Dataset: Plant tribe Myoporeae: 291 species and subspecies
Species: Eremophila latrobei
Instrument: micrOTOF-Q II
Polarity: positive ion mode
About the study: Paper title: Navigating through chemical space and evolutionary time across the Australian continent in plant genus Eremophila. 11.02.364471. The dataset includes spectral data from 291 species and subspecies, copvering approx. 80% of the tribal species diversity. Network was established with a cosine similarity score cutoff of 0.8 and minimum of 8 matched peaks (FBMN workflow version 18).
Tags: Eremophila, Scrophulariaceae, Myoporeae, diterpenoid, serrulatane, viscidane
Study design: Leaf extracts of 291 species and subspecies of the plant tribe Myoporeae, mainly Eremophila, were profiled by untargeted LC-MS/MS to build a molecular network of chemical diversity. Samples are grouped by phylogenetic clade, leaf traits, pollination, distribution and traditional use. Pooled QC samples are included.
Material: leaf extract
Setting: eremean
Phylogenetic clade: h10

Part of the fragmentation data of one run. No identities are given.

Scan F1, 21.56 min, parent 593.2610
{"peak_mz": [155.103,533.265], "ab": [8531,10000]}

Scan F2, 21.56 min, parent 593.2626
{"peak_mz": [383.921,533.252,566.396,568.423], "ab": [4673,10000,4673,4099]}

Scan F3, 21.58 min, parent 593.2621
{"peak_mz": [270.104,299.083,533.253,534.258], "ab": [1835,1677,10000,4019]}

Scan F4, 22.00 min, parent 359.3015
{"peak_mz": [57.075,67.053,69.069,71.086,79.054,81.069,82.073,83.084,85.067,85.101,89.061,95.086,97.101,99.116,109.103,110.111,111.117,112.123,113.136,123.116,137.130,167.078,267.203,267.263,268.271,285.281,303.295,341.304], "ab": [607,992,1029,10000,526,3582,637,3035,600,6411,540,8550,2043,1495,3989,481,1362,414,570,1288,1962,452,452,1814,637,1324,466,2065]}

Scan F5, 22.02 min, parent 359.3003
{"peak_mz": [57.069,67.054,69.071,71.085,81.070,83.086,85.101,86.104,89.060,95.086,96.090,97.102,99.117,100.118,109.102,111.117,113.131,123.117,137.135,267.276,285.277,341.300,342.307], "ab": [859,1190,571,10000,3240,2603,5654,424,538,6870,495,3435,1087,451,3235,864,881,2059,826,717,418,994,516]}

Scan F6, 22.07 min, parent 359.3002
{"peak_mz": [57.071,67.055,69.070,71.086,72.091,81.071,83.086,85.101,95.087,96.088,97.103,99.117,109.102,111.116,113.132,123.118,125.091,127.147,137.131,151.150,159.133,165.162,215.236,249.263,267.271,285.276,286.279,341.303], "ab": [1296,2439,1525,9897,539,4529,3962,10000,9863,1370,3296,1954,2922,2064,1434,1635,685,1278,2073,685,521,804,584,648,3499,913,548,2183]}

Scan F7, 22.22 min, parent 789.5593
{"peak_mz": [95.084,121.094,123.114,135.118,145.100,153.092,159.117,165.119,173.131,187.141,225.154,229.195,245.149,257.151,259.172,259.218,269.149,283.173,297.180,311.194,325.221,326.235,339.239,340.236,353.246,395.291,396.296,397.319], "ab": [865,470,470,462,528,623,1078,492,1086,675,536,668,1270,719,492,602,1093,917,1093,580,1687,991,785,895,528,10000,2832,836]}

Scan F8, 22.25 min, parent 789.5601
{"peak_mz": [123.115,159.117,165.093,173.131,229.193,245.148,269.151,283.169,297.191,311.205,325.215,339.237,353.246,395.294,396.296,397.302], "ab": [447,711,483,542,1004,416,970,470,529,1006,1119,1235,626,10000,3032,424]}

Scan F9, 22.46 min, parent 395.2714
{"peak_mz": [81.069,93.071,95.086,105.069,107.085,109.102,111.044,119.084,121.101,131.085,133.101,145.101,147.112,151.150,157.099,159.116,165.092,173.135,174.135,175.147,187.151,223.148,269.157,297.186,325.215,353.251,376.253,377.263], "ab": [4146,2168,3865,5640,4292,3799,3203,6641,2932,3518,7754,6538,2191,1910,3035,10000,2483,6909,2112,1943,4124,2539,2405,1843,2742,3000,3518,4529]}

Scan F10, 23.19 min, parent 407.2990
{"peak_mz": [107.085,120.044,123.046,133.105,135.114,137.093,161.094,179.106,180.109,197.114,229.219,327.149], "ab": [691,490,547,950,959,681,2264,10000,1257,989,710,547]}

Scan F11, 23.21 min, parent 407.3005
{"peak_mz": [93.067,105.072,107.088,121.068,133.104,135.117,161.096,162.097,179.108,180.109,181.126,198.115,317.174], "ab": [722,684,1090,1000,2512,1812,3240,451,10000,1218,466,646,414]}

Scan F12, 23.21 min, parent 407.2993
{"peak_mz": [93.070,107.086,133.099,135.116,151.144,161.095,179.107,180.107,197.116], "ab": [1014,2328,1781,1267,514,2656,10000,846,776]}

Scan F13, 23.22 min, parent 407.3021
{"peak_mz": [93.069,105.070,107.085,121.062,133.105,134.101,135.115,151.112,161.096,179.107,180.111], "ab": [665,427,903,620,1384,448,1470,641,2993,10000,1068]}

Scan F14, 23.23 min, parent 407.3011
{"peak_mz": [93.069,107.085,109.099,121.061,133.101,135.119,137.094,151.109,161.097,162.098,179.108,180.111,197.121], "ab": [1393,1698,523,769,3191,1170,596,460,3755,533,10000,1653,510]}

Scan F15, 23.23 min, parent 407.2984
{"peak_mz": [93.071,107.087,121.064,133.098,135.116,137.067,151.112,161.098,162.099,179.107,180.111], "ab": [1045,1426,515,2217,1627,437,459,2639,500,10000,840]}

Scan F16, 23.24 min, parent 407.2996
{"peak_mz": [93.071,107.087,133.102,135.117,151.111,161.095,179.107,180.108], "ab": [814,1439,1704,1271,534,2104,10000,958]}

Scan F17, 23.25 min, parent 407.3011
{"peak_mz": [71.084,93.070,107.086,121.066,123.043,133.101,134.104,135.116,151.110,161.095,179.108,180.114,197.120], "ab": [422,511,2103,504,471,1958,458,1085,564,2421,10000,814,432]}

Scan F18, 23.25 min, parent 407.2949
{"peak_mz": [91.051,93.070,107.087,121.065,133.100,135.118,151.110,161.095,162.102,179.107,180.107], "ab": [524,875,1678,754,1716,1135,479,2874,426,10000,1882]}

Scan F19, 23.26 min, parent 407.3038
{"peak_mz": [93.070,105.068,107.086,121.066,133.103,134.104,135.117,151.120,161.096,179.106,180.111], "ab": [684,502,1578,543,1348,595,1109,571,2676,10000,1178]}

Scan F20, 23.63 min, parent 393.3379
{"peak_mz": [81.070,83.086,376.258,377.269], "ab": [425,1282,10000,1750]}

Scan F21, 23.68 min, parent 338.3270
{"peak_mz": [67.054,69.069,71.087,72.041,72.079,81.070,83.085,85.099,86.065,93.069,95.086,97.066,97.101,100.076,107.086,109.100,111.079,111.116,114.093,121.101,125.098,125.135,128.108,135.115,137.147,142.123,149.132,156.136], "ab": [1833,6558,3315,1248,1024,3540,8208,1418,991,2175,4285,3816,10000,2708,2239,3369,2590,4148,2634,3167,2111,1428,3123,2986,959,1748,3411,1545]}

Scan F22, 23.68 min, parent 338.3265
{"peak_mz": [67.055,69.069,71.085,72.081,81.070,83.086,85.102,86.060,93.069,95.087,97.064,97.101,100.076,107.086,109.103,111.078,111.117,114.091,121.101,123.117,125.095,128.107,135.118,139.115,149.133,156.136,177.163,321.310], "ab": [1371,6655,5034,1312,4548,10000,3091,2216,1902,3105,2041,8901,3726,2034,2456,3250,4512,4097,3054,1990,2471,1713,2878,1384,2216,1115,1312,1764]}

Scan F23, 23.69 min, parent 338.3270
{"peak_mz": [67.054,69.070,71.085,81.070,83.087,85.102,86.059,93.071,95.086,97.065,97.101,100.077,107.086,109.101,111.081,111.115,114.091,121.102,123.120,125.098,125.130,128.109,135.115,139.114,142.124,149.132,163.146,303.302], "ab": [1686,6567,3792,3987,9282,3826,2296,1979,3792,2532,10000,4436,1917,3223,3342,4800,4758,3232,1870,2502,1697,2440,2732,1059,1306,2244,1013,1116]}

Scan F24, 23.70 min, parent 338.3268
{"peak_mz": [69.070,71.085,79.054,81.069,83.085,85.101,86.060,93.071,95.086,97.065,97.101,100.075,107.085,109.103,111.080,111.115,114.093,121.101,123.115,125.099,125.132,128.106,135.117,139.112,142.124,149.131,163.151,303.303], "ab": [7148,4573,1262,5474,10000,2671,3157,1465,5674,2954,9336,4512,2656,2776,2954,2935,3196,3252,1846,1667,1470,3142,3142,2024,1306,2000,1311,1242]}

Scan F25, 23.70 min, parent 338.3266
{"peak_mz": [67.056,69.070,71.086,81.069,83.086,85.101,86.060,93.072,95.085,97.066,97.102,100.075,107.085,109.103,111.081,111.116,114.092,121.102,123.116,125.096,128.107,135.117,139.112,142.123,149.133,163.149,170.158,321.311], "ab": [1669,6460,4272,3608,10000,3301,1815,1859,5557,2433,8730,3389,2742,2822,3171,2812,3923,2122,1757,2961,4021,2966,1289,1044,1801,1392,983,1227]}

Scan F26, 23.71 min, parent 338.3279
{"peak_mz": [67.054,69.070,71.085,81.071,83.086,85.101,86.062,93.071,95.087,97.064,97.101,100.077,107.085,109.101,111.082,111.119,114.092,121.104,123.117,125.097,128.106,135.119,137.131,139.111,142.122,149.132,153.127,163.149], "ab": [2195,7188,3384,3955,10000,2942,1381,1339,3621,2588,8857,3384,1897,3052,3748,3174,5532,3110,2174,2278,2407,3420,1048,1671,1301,1644,1223,1787]}

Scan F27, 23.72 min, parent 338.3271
{"peak_mz": [67.055,69.069,71.086,72.080,81.069,83.085,85.100,86.060,93.070,95.085,97.066,97.102,100.076,107.086,109.100,111.079,111.118,114.092,121.101,123.117,125.099,125.131,128.108,135.117,139.110,142.121,149.134,163.149], "ab": [1234,8047,3596,1097,3936,10000,3308,2390,1436,4587,2964,7544,4136,1803,2874,2372,3423,3655,3372,2201,1711,1234,1770,3459,1158,1746,1572,1243]}

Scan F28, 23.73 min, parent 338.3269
{"peak_mz": [67.055,69.070,71.086,79.053,81.071,83.086,85.101,86.060,93.071,95.085,97.065,97.102,100.076,107.085,109.103,111.082,111.116,114.091,121.103,125.095,125.131,128.105,135.118,139.110,142.123,149.133,163.150,303.307], "ab": [1356,6895,3472,1023,4661,10000,2817,1512,1600,5786,2993,8247,3860,2106,2499,3518,3362,4492,2395,2307,1039,2705,2678,1472,1686,1858,1152,986]}

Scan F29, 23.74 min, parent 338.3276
{"peak_mz": [67.056,69.070,71.084,81.070,83.049,83.085,85.101,86.059,93.070,95.086,97.065,97.102,100.077,107.086,109.101,111.081,111.117,114.092,121.102,123.116,125.097,128.107,135.118,139.113,149.133,153.128,303.304,321.311], "ab": [1400,6670,4343,3857,1071,10000,2522,2224,1663,4924,3162,8174,3257,1901,3142,2817,3799,3384,3433,1573,2007,2262,2103,1604,2283,989,1159,994]}

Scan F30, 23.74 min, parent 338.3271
{"peak_mz": [67.054,69.070,71.086,81.070,83.085,85.101,86.059,93.070,95.086,97.065,97.102,100.076,107.086,109.102,111.081,111.117,114.093,121.101,123.117,125.096,125.137,128.107,135.119,139.112,142.122,149.132,153.128,321.318], "ab": [2072,6509,4380,3938,10000,2603,1719,1528,4214,3040,8716,2686,2479,3333,2107,3184,3557,2703,1683,2097,1229,2147,2505,1175,1086,2063,1646,1061]}
